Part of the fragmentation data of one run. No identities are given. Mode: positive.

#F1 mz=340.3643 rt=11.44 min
- 340.362 100
- 102.094 11
- 296.158 10
- 214.095 9
- 279.178 8
- 269.907 8
- 186.191 7
- 209.093 7
- 130.127 6
- 256.257 6
- 186.079 6
- 121.069 6
- 144.138 6
- 170.036 6

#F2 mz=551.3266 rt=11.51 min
- 551.327 100
- 494.273 13
- 179.037 12
- 162.911 12
- 145.993 11
- 111.120 11
- 133.103 11
- 137.093 11
- 148.032 11
- 185.012 10
- 549.484 10
- 342.969 10
- 123.080 10
- 301.133 10

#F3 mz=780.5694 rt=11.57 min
- 184.077 100
- 146.985 16
- 595.479 11
- 778.552 11
- 780.571 11
- 185.080 10
- 573.497 8
- 719.477 5
- 596.489 5
- 363.293 4
- 720.481 3
- 420.330 3
- 264.278 3
- 439.227 3

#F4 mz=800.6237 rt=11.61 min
- 184.076 100
- 659.605 20
- 660.609 11
- 661.618 10
- 185.080 8
- 619.529 6
- 339.292 5
- 605.553 5
- 321.316 4
- 369.343 4
- 619.476 3
- 662.622 3
- 292.119 3
- 743.465 3

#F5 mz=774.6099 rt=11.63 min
- 184.071 100
- 633.570 18
- 634.574 10
- 339.283 8
- 185.075 7
- 591.520 5
- 635.581 5
- 631.549 4
- 595.461 3
- 589.548 3
- 146.978 2
- 107.088 2
- 163.144 2
- 635.511 2

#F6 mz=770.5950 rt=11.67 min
- 184.073 100
- 633.573 15
- 711.526 13
- 768.586 11
- 709.512 10
- 146.984 9
- 164.006 9
- 337.269 8
- 627.535 7
- 185.075 7
- 708.457 7
- 339.286 6
- 632.579 6
- 770.605 6

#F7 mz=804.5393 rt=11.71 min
- 184.071 100
- 146.980 22
- 804.537 15
- 745.466 14
- 621.474 14
- 622.479 10
- 599.492 8
- 746.470 6
- 185.074 5
- 661.600 5
- 186.072 4
- 124.999 4
- 623.484 4
- 747.480 4

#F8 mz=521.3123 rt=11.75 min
- 521.312 100
- 348.028 14
- 307.857 13
- 169.030 12
- 198.014 11
- 239.128 11
- 511.619 11
- 203.022 10
- 249.144 10
- 409.768 10
- 191.001 10
- 343.265 10
- 487.435 10
- 391.307 10

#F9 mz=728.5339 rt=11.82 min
- 184.077 100
- 146.985 14
- 339.296 12
- 728.534 7
- 669.460 6
- 545.468 5
- 337.282 3
- 546.465 3
- 523.482 3
- 670.464 3
- 125.004 3
- 524.482 2
- 166.070 2
- 587.509 2

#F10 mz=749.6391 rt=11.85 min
- 184.077 100
- 359.263 13
- 185.082 12
- 605.559 9
- 606.561 5
- 361.281 5
- 360.269 4
- 186.081 3
- 746.622 3
- 121.108 2
- 265.254 2
- 390.288 2
- 607.572 2
- 749.639 2

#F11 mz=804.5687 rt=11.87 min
- 184.078 100
- 745.492 12
- 804.570 12
- 146.986 11
- 621.497 10
- 661.626 9
- 185.080 6
- 622.500 6
- 662.623 6
- 308.301 4
- 660.612 4
- 746.493 3
- 240.116 3
- 186.082 3

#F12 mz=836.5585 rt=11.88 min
- 184.078 100
- 651.548 21
- 652.555 13
- 653.564 13
- 776.610 11
- 166.070 8
- 654.562 8
- 208.003 7
- 146.985 6
- 185.080 6
- 341.319 6
- 577.529 6
- 655.586 5
- 120.971 5

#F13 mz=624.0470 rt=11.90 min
- 622.043 100
- 540.016 13
- 478.000 5
- 558.029 5
- 476.005 4
- 393.979 4
- 455.996 3
- 413.986 3
- 415.983 2
- 624.049 2
- 331.960 2
- 351.969 2

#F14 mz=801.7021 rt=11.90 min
- 184.078 100
- 659.610 11
- 661.623 11
- 185.079 6
- 660.617 6
- 662.637 6
- 745.489 5
- 146.985 5
- 621.499 4
- 125.002 3
- 746.485 3
- 247.243 2
- 163.154 2
- 622.502 2

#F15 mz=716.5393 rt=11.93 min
- 575.515 100
- 576.519 49
- 184.078 36
- 577.524 17
- 135.119 13
- 239.242 11
- 265.258 9
- 339.298 9
- 237.228 7
- 121.104 6
- 578.539 6
- 109.104 6
- 311.264 5
- 185.077 5

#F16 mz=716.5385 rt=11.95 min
- 575.516 100
- 576.520 50
- 184.076 16
- 577.525 14
- 123.119 8
- 239.241 6
- 306.285 5
- 109.105 5
- 135.121 5
- 237.225 5
- 137.135 4
- 280.268 4
- 161.135 4
- 121.105 3

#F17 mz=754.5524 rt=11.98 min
- 146.985 100
- 184.077 79
- 571.480 76
- 695.477 49
- 754.554 48
- 549.500 30
- 696.477 28
- 572.483 26
- 573.490 22
- 361.278 18
- 570.534 15
- 337.282 13
- 363.289 13
- 697.488 13

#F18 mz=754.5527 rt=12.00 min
- 146.986 100
- 754.553 66
- 571.484 56
- 695.477 47
- 549.500 44
- 184.078 37
- 572.484 20
- 696.483 18
- 550.503 11
- 441.244 7
- 439.236 7
- 573.486 7
- 697.481 6
- 239.244 6

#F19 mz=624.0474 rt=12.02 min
- 622.044 100
- 540.019 15
- 477.998 8
- 558.029 6
- 476.007 5
- 393.980 4
- 415.982 3
- 413.987 3
- 455.999 3
- 541.023 2

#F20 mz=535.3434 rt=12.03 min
- 535.344 100
- 282.289 14
- 478.352 7
- 497.351 7
- 333.036 6
- 196.170 6
- 123.123 6
- 151.116 6
- 279.142 5
- 532.447 5
- 409.840 5
- 475.416 5
- 294.154 5
- 450.234 5

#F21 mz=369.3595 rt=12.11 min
- 147.121 100
- 369.360 45
- 161.136 45
- 135.120 44
- 109.105 33
- 133.104 26
- 119.090 24
- 95.089 24
- 163.151 22
- 149.136 21
- 175.152 21
- 105.073 21
- 148.125 18
- 121.104 18

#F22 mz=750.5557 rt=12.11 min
- 184.077 100
- 385.281 92
- 386.283 40
- 609.539 27
- 364.268 25
- 279.273 16
- 266.292 13
- 146.985 12
- 185.081 10
- 119.090 9
- 365.270 9
- 159.122 8
- 610.536 8
- 361.282 7

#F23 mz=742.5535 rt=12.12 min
- 601.531 100
- 602.534 54
- 184.077 50
- 603.542 19
- 109.103 8
- 265.257 8
- 121.104 6
- 337.280 6
- 339.294 6
- 161.134 6
- 163.151 6
- 306.286 5
- 263.241 5
- 600.533 5

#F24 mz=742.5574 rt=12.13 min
- 601.533 100
- 602.535 44
- 184.078 39
- 603.541 15
- 263.245 10
- 265.258 9
- 306.286 9
- 339.296 7
- 109.104 7
- 337.281 6
- 135.121 6
- 308.300 5
- 123.120 5
- 95.088 5

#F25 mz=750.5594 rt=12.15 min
- 184.078 100
- 385.282 64
- 386.290 32
- 364.272 17
- 571.483 14
- 185.081 10
- 609.536 10
- 607.531 10
- 146.985 9
- 361.282 9
- 695.482 9
- 279.273 8
- 610.538 7
- 119.089 6

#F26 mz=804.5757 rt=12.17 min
- 184.079 100
- 621.503 23
- 804.570 18
- 745.499 13
- 146.986 11
- 622.510 8
- 185.083 8
- 746.503 5
- 599.517 4
- 661.629 3
- 361.281 3
- 623.511 3
- 801.690 2
- 747.506 2

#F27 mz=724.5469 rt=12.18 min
- 361.285 100
- 364.271 35
- 362.286 31
- 184.079 30
- 279.278 15
- 203.187 14
- 121.104 12
- 119.089 12
- 147.121 11
- 269.232 10
- 438.308 10
- 201.171 10
- 131.087 9
- 583.525 9

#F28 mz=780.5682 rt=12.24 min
- 146.985 100
- 184.078 81
- 780.568 73
- 597.497 63
- 721.493 46
- 575.515 30
- 598.501 26
- 722.494 17
- 576.520 8
- 599.503 6
- 465.247 5
- 723.501 4
- 185.081 4
- 125.002 3

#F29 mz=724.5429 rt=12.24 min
- 361.282 100
- 362.286 28
- 364.268 28
- 203.184 14
- 279.274 14
- 266.290 13
- 184.078 10
- 269.232 9
- 135.121 9
- 583.521 9
- 585.531 7
- 330.286 7
- 133.104 6
- 129.058 6

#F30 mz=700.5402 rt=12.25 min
- 337.280 100
- 184.078 27
- 338.287 18
- 311.265 16
- 364.269 15
- 279.272 10
- 559.522 9
- 119.087 9
- 266.292 9
- 312.268 7
- 135.122 6
- 263.238 6
- 365.275 6
- 153.134 5

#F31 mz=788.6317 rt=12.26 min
- 184.078 100
- 605.562 35
- 603.546 12
- 606.564 10
- 185.081 7
- 604.550 5
- 610.585 4
- 502.341 4
- 788.633 4
- 125.005 4
- 352.289 3
- 109.104 3
- 265.257 3
- 339.291 2

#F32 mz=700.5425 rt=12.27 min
- 337.281 100
- 338.284 26
- 364.268 16
- 279.274 11
- 311.264 9
- 184.078 9
- 109.104 9
- 135.119 7
- 559.523 7
- 280.277 7
- 266.291 5
- 365.271 5
- 560.522 5
- 95.089 4

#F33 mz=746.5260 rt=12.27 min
- 184.077 100
- 605.561 16
- 602.534 15
- 164.012 13
- 746.520 11
- 387.295 11
- 703.478 11
- 385.282 10
- 606.569 9
- 704.488 9
- 120.968 9
- 605.503 8
- 121.103 8
- 603.543 8

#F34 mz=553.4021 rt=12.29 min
- 313.187 100
- 553.401 49
- 314.191 14
- 315.184 10
- 263.204 9
- 314.249 4
- 312.177 4
- 550.644 4
- 264.199 3
- 447.286 3
- 478.345 3
- 514.469 2
- 144.998 2
- 167.038 2

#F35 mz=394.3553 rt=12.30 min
- 394.356 100
- 134.099 18
- 323.266 3
- 322.260 2
- 324.268 2
- 135.104 1
- 184.080 1
- 330.815 1
- 189.011 1
- 210.141 1
- 106.066 1
- 105.074 1
- 107.084 1
- 191.006 1

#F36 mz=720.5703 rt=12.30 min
- 184.078 100
- 361.282 24
- 185.082 9
- 164.013 8
- 279.276 7
- 679.478 7
- 364.267 6
- 120.970 5
- 559.529 5
- 266.292 5
- 720.568 4
- 145.106 4
- 581.503 3
- 439.231 3

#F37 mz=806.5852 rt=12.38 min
- 184.078 100
- 146.985 37
- 806.588 36
- 623.514 25
- 747.508 23
- 624.518 16
- 748.516 12
- 185.083 12
- 601.531 11
- 361.285 7
- 602.533 5
- 749.514 5
- 123.120 4
- 605.566 3

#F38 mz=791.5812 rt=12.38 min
- 184.078 100
- 605.565 70
- 606.567 37
- 607.568 11
- 339.295 9
- 185.082 9
- 352.292 9
- 603.546 7
- 604.554 5
- 341.312 5
- 186.081 4
- 267.275 4
- 135.124 4
- 123.119 3

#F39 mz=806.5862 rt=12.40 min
- 146.985 100
- 184.078 91
- 806.584 85
- 623.513 73
- 747.512 42
- 601.532 34
- 624.518 32
- 748.513 24
- 602.533 15
- 625.517 9
- 185.082 6
- 467.258 6
- 623.591 5
- 465.250 5

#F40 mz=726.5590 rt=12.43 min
- 337.281 100
- 361.282 31
- 338.284 23
- 339.298 19
- 585.533 13
- 390.284 13
- 362.286 13
- 279.275 12
- 184.078 10
- 263.241 9
- 364.270 8
- 135.118 8
- 213.172 8
- 123.120 8

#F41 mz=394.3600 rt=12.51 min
- 394.359 100
- 134.102 14
- 159.002 12
- 323.267 9
- 324.272 8
- 184.080 7
- 231.055 6
- 322.270 6
- 151.034 6
- 257.187 6
- 264.277 6
- 150.034 5
- 211.087 5
- 203.909 5

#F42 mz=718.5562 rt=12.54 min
- 577.531 100
- 184.078 93
- 578.537 38
- 579.536 13
- 239.243 11
- 265.260 11
- 185.081 11
- 308.305 7
- 313.283 6
- 266.263 6
- 282.285 5
- 716.576 5
- 109.104 4
- 247.255 4

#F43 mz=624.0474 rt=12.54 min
- 622.044 100
- 540.019 13
- 478.001 8
- 476.005 5
- 558.030 5
- 624.047 4
- 393.980 4
- 331.962 3
- 455.997 3
- 415.981 3
- 413.986 3
- 541.017 2

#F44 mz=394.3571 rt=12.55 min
- 394.355 100
- 323.269 10
- 134.100 8
- 264.272 7
- 199.031 6
- 145.066 5
- 185.018 5
- 216.084 5
- 101.074 5
- 351.249 5
- 195.077 4
- 177.009 4
- 174.995 4
- 158.966 4

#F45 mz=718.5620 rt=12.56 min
- 577.537 100
- 184.080 70
- 578.540 42
- 579.543 10
- 135.121 8
- 265.262 8
- 239.247 6
- 137.139 5
- 313.283 5
- 308.306 5
- 247.250 5
- 95.090 5
- 578.603 5
- 339.297 4

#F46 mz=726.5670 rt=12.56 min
- 363.301 100
- 337.284 57
- 364.304 30
- 364.277 17
- 361.283 15
- 339.297 13
- 107.088 13
- 279.276 11
- 585.544 10
- 109.107 10
- 390.291 10
- 338.286 10
- 266.294 10
- 135.122 8

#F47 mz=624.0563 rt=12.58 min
- 622.050 100
- 540.024 14
- 478.005 6
- 558.033 5
- 476.008 4
- 393.984 4
- 624.053 3
- 456.003 3
- 413.989 3
- 541.028 2
- 415.986 2
- 331.963 2

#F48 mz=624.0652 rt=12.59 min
- 622.061 100
- 540.034 13
- 478.012 6
- 558.043 5
- 456.012 3
- 476.017 3
- 331.972 3
- 413.997 3
- 393.989 2
- 624.065 2
- 541.038 2

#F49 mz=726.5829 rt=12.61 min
- 363.309 100
- 337.295 90
- 364.310 37
- 585.555 30
- 279.283 24
- 338.296 18
- 361.294 17
- 364.284 17
- 339.306 15
- 266.297 14
- 122.114 14
- 390.291 13
- 97.071 13
- 135.124 13

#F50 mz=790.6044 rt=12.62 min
- 605.584 100
- 184.084 77
- 606.587 36
- 352.301 11
- 603.567 9
- 607.591 8
- 185.088 8
- 729.527 8
- 730.535 7
- 121.107 7
- 95.090 7
- 186.085 6
- 265.267 6
- 788.664 6

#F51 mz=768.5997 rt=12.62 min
- 184.084 100
- 627.568 45
- 341.324 29
- 628.576 24
- 342.324 13
- 629.581 12
- 185.087 12
- 585.513 8
- 146.994 8
- 203.189 7
- 625.553 7
- 204.191 7
- 119.094 6
- 768.602 6

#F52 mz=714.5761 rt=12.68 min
- 577.546 100
- 337.289 74
- 184.083 70
- 109.106 27
- 135.122 19
- 338.294 17
- 149.140 16
- 239.255 16
- 245.245 14
- 263.245 14
- 379.299 13
- 325.287 13
- 573.552 12
- 308.311 11

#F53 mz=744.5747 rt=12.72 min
- 603.549 100
- 184.079 99
- 604.555 43
- 605.558 23
- 265.260 17
- 185.081 9
- 606.562 8
- 111.119 7
- 339.299 7
- 308.301 6
- 121.106 5
- 135.121 5
- 247.250 5
- 263.244 5

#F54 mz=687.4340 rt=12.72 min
- 687.436 100
- 325.281 10
- 109.106 7
- 125.096 6
- 135.123 6
- 464.108 6
- 279.280 6
- 521.153 6
- 456.347 6
- 95.095 6
- 364.267 6
- 131.039 6
- 556.226 6
- 530.909 5

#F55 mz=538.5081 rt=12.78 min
- 264.264 100
- 265.268 24
- 282.275 16
- 252.263 14
- 283.277 4
- 253.267 4
- 520.497 3
- 256.256 2
- 266.270 2

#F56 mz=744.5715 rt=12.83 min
- 184.077 100
- 603.547 79
- 604.548 56
- 605.559 33
- 123.121 13
- 263.240 10
- 266.259 10
- 151.151 10
- 606.569 10
- 263.299 9
- 339.297 9
- 300.291 8
- 97.081 8
- 137.136 8

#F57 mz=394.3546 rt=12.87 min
- 394.354 100
- 134.100 32
- 126.972 12
- 185.019 11
- 116.985 10
- 389.321 9
- 340.358 9
- 97.103 9
- 335.185 9
- 288.197 9
- 348.125 9
- 119.086 8
- 349.142 8
- 149.130 8

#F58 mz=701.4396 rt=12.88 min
- 701.444 100
- 339.295 22
- 337.273 17
- 698.481 16
- 589.310 16
- 645.366 15
- 184.077 14
- 364.263 13
- 96.090 13
- 190.099 12
- 226.957 12
- 269.200 12
- 384.156 12
- 109.100 12

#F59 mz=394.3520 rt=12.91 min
- 394.348 100
- 134.097 36
- 134.124 14
- 121.098 13
- 169.017 12
- 239.095 12
- 184.075 12
- 163.113 12
- 224.105 11
- 299.094 11
- 271.081 10
- 350.251 10
- 206.118 9
- 284.290 9

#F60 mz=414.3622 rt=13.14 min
- 414.366 100
- 327.216 13
- 255.886 10
- 184.073 10
- 373.148 9
- 197.128 9
- 369.257 9
- 116.046 9
- 254.971 8
- 140.070 8
- 311.198 8
- 319.308 8
- 248.860 8
- 346.162 8

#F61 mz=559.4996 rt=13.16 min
- 559.497 100
- 185.793 9
- 149.054 9
- 177.121 8
- 407.969 8
- 557.395 8
- 169.114 8
- 171.115 8
- 556.334 8
- 184.887 7
- 433.208 7
- 513.496 7
- 301.099 7
- 280.091 7

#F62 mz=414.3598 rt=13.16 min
- 414.358 100
- 345.225 9
- 221.745 9
- 303.224 8
- 341.174 8
- 169.031 8
- 358.066 8
- 356.217 7
- 377.092 7
- 410.772 7
- 191.098 7
- 298.271 7
- 211.036 7
- 217.152 7

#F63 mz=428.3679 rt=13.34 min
- 428.371 100
- 246.173 16
- 167.103 7
- 294.929 7
- 340.164 7
- 333.666 7
- 173.136 7
- 426.296 6
- 327.220 6
- 273.190 6
- 148.032 6
- 184.995 6
- 201.134 6
- 268.161 6

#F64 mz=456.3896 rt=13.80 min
- 456.389 100
- 441.364 13
- 184.875 9
- 441.410 9
- 191.047 9
- 287.128 9
- 410.122 8
- 343.203 8
- 392.082 8
- 174.117 7
- 327.214 7
- 442.108 7
- 284.228 7
- 114.867 7

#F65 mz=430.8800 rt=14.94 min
- 158.951 100
- 387.148 24
- 429.278 17
- 428.277 17
- 305.144 17
- 90.965 14
- 151.136 13
- 429.179 13
- 105.065 12
- 269.204 12
- 296.036 12
- 244.050 12
- 184.961 11
- 296.060 11

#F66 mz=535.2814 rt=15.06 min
- 535.281 100
- 285.123 12
- 533.443 11
- 254.906 10
- 216.062 10
- 401.233 10
- 332.835 9
- 199.081 9
- 272.072 9
- 327.202 9
- 257.024 9
- 335.011 9
- 311.282 9
- 162.989 8

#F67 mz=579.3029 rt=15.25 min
- 579.307 100
- 373.202 15
- 345.157 12
- 420.192 12
- 293.150 11
- 427.119 10
- 328.206 10
- 162.987 10
- 577.298 10
- 170.961 10
- 177.107 9
- 373.132 9
- 327.199 9
- 493.213 9

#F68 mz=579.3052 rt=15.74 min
- 579.309 100
- 373.202 24
- 327.196 21
- 175.019 16
- 299.172 13
- 424.144 13
- 184.973 12
- 536.945 12
- 238.933 12
- 348.278 12
- 462.089 12
- 319.061 11
- 170.959 11
- 243.072 11

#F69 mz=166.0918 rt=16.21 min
- 124.083 100
- 125.084 20
- 107.056 14
- 149.069 8
- 123.090 5
- 58.090 5
- 122.080 5
- 123.955 5
- 148.081 4
- 95.061 4
- 121.070 4
- 134.072 4
- 110.056 4
- 110.077 4

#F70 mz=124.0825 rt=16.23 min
- 124.082 100
- 107.056 13
- 106.066 10
- 95.056 9
- 108.073 9
- 106.037 8
- 110.089 8
- 121.080 8
- 122.075 7
- 109.069 6

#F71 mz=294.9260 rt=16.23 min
- 172.079 100
- 254.128 70
- 213.102 53
- 158.957 40
- 255.132 25
- 293.189 21
- 238.103 18
- 256.139 16
- 237.103 15
- 95.084 13
- 255.108 13
- 218.146 13
- 214.093 12
- 119.083 12

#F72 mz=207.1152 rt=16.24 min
- 148.080 100
- 165.107 56
- 124.083 54
- 148.109 27
- 121.070 19
- 125.114 17
- 107.053 16
- 149.083 14
- 150.047 14
- 190.109 14
- 207.115 14
- 168.063 13
- 146.072 13
- 191.081 12

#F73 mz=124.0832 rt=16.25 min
- 124.083 100
- 106.061 15
- 108.057 15
- 107.056 11
- 109.078 11
- 120.074 10
- 95.053 9
- 73.942 8
- 97.073 8
- 122.095 7
- 114.853 7
- 121.081 6
- 93.052 6
- 62.067 6

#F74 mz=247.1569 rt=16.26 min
- 124.083 100
- 148.082 33
- 165.107 14
- 125.085 9
- 107.056 7
- 189.105 4
- 149.083 2

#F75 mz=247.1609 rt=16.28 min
- 124.084 100
- 148.084 44
- 165.110 15
- 125.087 13
- 107.058 11
- 149.087 5
- 189.108 4
- 108.062 2

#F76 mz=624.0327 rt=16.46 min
- 622.029 100
- 540.006 14
- 477.988 5
- 558.016 4
- 455.987 3
- 475.992 3
- 393.970 3
- 331.954 2
- 413.974 2
- 624.036 2

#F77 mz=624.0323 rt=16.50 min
- 622.029 100
- 540.004 14
- 477.988 5
- 558.015 5
- 624.032 3
- 393.970 3
- 475.992 3
- 415.972 3
- 413.975 2
- 455.986 2
- 331.950 2

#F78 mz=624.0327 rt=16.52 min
- 622.029 100
- 540.005 13
- 558.015 4
- 477.989 4
- 393.968 3
- 475.993 3
- 455.986 3
- 624.031 3
- 413.975 2

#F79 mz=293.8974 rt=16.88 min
- 115.959 100
- 133.971 45
- 117.959 43
- 140.999 33
- 229.958 28
- 251.888 24
- 190.869 21
- 159.010 21
- 200.869 18
- 234.909 16
- 154.947 16
- 225.918 15
- 161.001 15
- 207.900 15

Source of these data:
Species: Homo sapiens
Acquired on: maXis
Preparation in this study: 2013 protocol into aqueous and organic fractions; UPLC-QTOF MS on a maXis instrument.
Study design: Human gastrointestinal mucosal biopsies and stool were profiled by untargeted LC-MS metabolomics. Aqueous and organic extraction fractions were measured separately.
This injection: method: organic extract, maXis; material: gastrointestinal mucosal biopsy or stool
Title: Human dataset
